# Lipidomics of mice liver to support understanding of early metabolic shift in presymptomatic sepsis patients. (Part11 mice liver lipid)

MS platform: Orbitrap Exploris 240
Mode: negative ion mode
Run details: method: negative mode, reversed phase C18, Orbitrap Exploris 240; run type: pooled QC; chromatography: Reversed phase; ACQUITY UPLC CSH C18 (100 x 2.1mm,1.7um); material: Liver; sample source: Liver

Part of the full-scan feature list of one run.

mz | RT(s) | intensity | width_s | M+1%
1099.196 | 818 | 2.4e6 | 9 | 76
899.647 | 818 | 2.0e6 | 5 | 54
1097.201 | 818 | 2.0e6 | 7 | 98
1229.205 | 819 | 3.5e6 | 5 | 97
1153.187 | 820 | 2.8e6 | 5 | 69
1161.228 | 820 | 2.8e6 | 7 | 77
1159.239 | 820 | 1.8e6 | 4 | 96
1277.101 | 822 | 2.3e6 | 5 | 120
815.178 | 826 | 2.1e7 | 4 | 74
593.122 | 826 | 1.3e7 | 4 | 56
905.228 | 826 | 1.1e7 | 4 | 90
639.128 | 826 | 6.1e6 | 4 | 60
743.139 | 826 | 5.7e6 | 5 | 71
941.205 | 826 | 4.1e6 | 5 | 90
1019.221 | 826 | 4.0e6 | 5 | 90
1217.134 | 826 | 3.8e6 | 10 | 108
968.226 | 826 | 2.1e6 | 5 | 89
664.588 | 828 | 3.6e6 | 4 | 49
638.573 | 829 | 2.0e6 | 4 | 43
965.195 | 830 | 1.3e7 | 3 | 96
875.145 | 830 | 4.1e6 | 3 | 77
1235.144 | 830 | 3.9e6 | 4 | 112
1093.220 | 830 | 2.5e6 | 4 | 70
1169.237 | 830 | 2.0e6 | 4 | -
1091.222 | 830 | 1.9e6 | 4 | 104
1171.237 | 830 | 1.8e6 | 4 | -
690.604 | 834 | 5.3e6 | 4 | 51
664.588 | 835 | 2.2e6 | 4 | 42
1247.309 | 835 | 1.7e8 | 3 | 119
223.028 | 835 | 5.6e7 | 3 | -
313.078 | 835 | 3.9e7 | 3 | 23
239.060 | 835 | 3.8e7 | 3 | -
743.139 | 835 | 2.7e7 | 4 | 68
965.195 | 835 | 2.3e7 | 4 | 84
1239.279 | 835 | 2.0e7 | 4 | 83
1055.245 | 835 | 1.7e7 | 4 | 105
202.079 | 835 | 1.1e7 | 4 | 13
297.047 | 835 | 1.0e7 | 3 | -
1265.302 | 835 | 8.1e6 | 3 | 97
224.027 | 835 | 7.2e6 | 4 | 11
240.059 | 835 | 5.8e6 | 3 | 9
387.097 | 835 | 5.7e6 | 3 | 32
1317.282 | 835 | 5.6e6 | 5 | 102
225.025 | 835 | 5.2e6 | 3 | -
875.145 | 835 | 4.9e6 | 4 | -
876.146 | 835 | 4.8e6 | 4 | 81
241.057 | 835 | 4.4e6 | 3 | -
203.087 | 835 | 3.3e6 | 3 | -
951.234 | 835 | 2.4e6 | 3 | 69
298.046 | 835 | 2.3e6 | 3 | -
1273.305 | 835 | 1.9e6 | 4 | 123
1025.161 | 836 | 1.6e7 | 4 | 99
1237.280 | 836 | 1.3e7 | 4 | 119
567.088 | 836 | 8.8e6 | 3 | 44
1264.298 | 836 | 6.3e6 | 4 | -
1315.295 | 836 | 3.4e6 | 4 | 106
1097.200 | 836 | 3.0e6 | 5 | 96
1116.212 | 837 | 3.2e7 | 5 | 105
1115.212 | 837 | 2.8e7 | 5 | -
845.675 | 837 | 2.3e6 | 5 | 58
521.082 | 837 | 2.2e6 | 4 | 50
1203.174 | 837 | 2.2e6 | 6 | 111
1278.102 | 839 | 2.9e6 | 8 | 107
1277.101 | 839 | 2.1e6 | 10 | -
1157.168 | 841 | 4.1e6 | 8 | 102
1055.245 | 841 | 1.5e7 | 5 | 103
1085.128 | 841 | 5.6e6 | 8 | 100
461.116 | 841 | 4.9e6 | 4 | 46
507.121 | 841 | 2.7e6 | 4 | 35
1169.237 | 842 | 2.5e6 | 5 | 106
1091.222 | 842 | 2.4e6 | 5 | 97
1093.220 | 843 | 3.2e6 | 5 | 69
789.144 | 843 | 1.9e6 | 5 | 73
1025.162 | 847 | 1.1e7 | 6 | 96
1115.212 | 847 | 1.0e7 | 5 | 103
1153.187 | 847 | 1.9e6 | 5 | 67
1085.128 | 848 | 4.6e6 | 4 | 103
1205.261 | 850 | 4.6e6 | 10 | 104
745.137 | 851 | 2.2e6 | 6 | 56
1313.299 | 852 | 1.7e7 | 4 | 79
297.047 | 852 | 7.8e6 | 4 | -
202.079 | 852 | 4.7e6 | 4 | 12
387.097 | 852 | 3.8e6 | 4 | 31
1394.293 | 852 | 3.2e6 | 7 | 76
240.059 | 852 | 3.2e6 | 4 | -
1026.253 | 852 | 2.3e6 | 3 | 82
1190.235 | 852 | 1.9e6 | 5 | 85
1321.329 | 852 | 1.3e8 | 4 | 123
223.028 | 852 | 4.7e7 | 4 | -
239.060 | 852 | 2.6e7 | 4 | -
313.078 | 852 | 2.4e7 | 4 | 25
1311.299 | 852 | 1.0e7 | 4 | 126
224.027 | 852 | 6.6e6 | 3 | 6
1391.302 | 852 | 5.3e6 | 5 | 95
1338.319 | 852 | 5.2e6 | 4 | 124
225.025 | 852 | 5.1e6 | 4 | -
1389.314 | 852 | 2.8e6 | 4 | 113
241.056 | 852 | 2.7e6 | 3 | -
859.690 | 854 | 3.8e6 | 5 | 54
1257.287 | 858 | 1.9e6 | 4 | 87
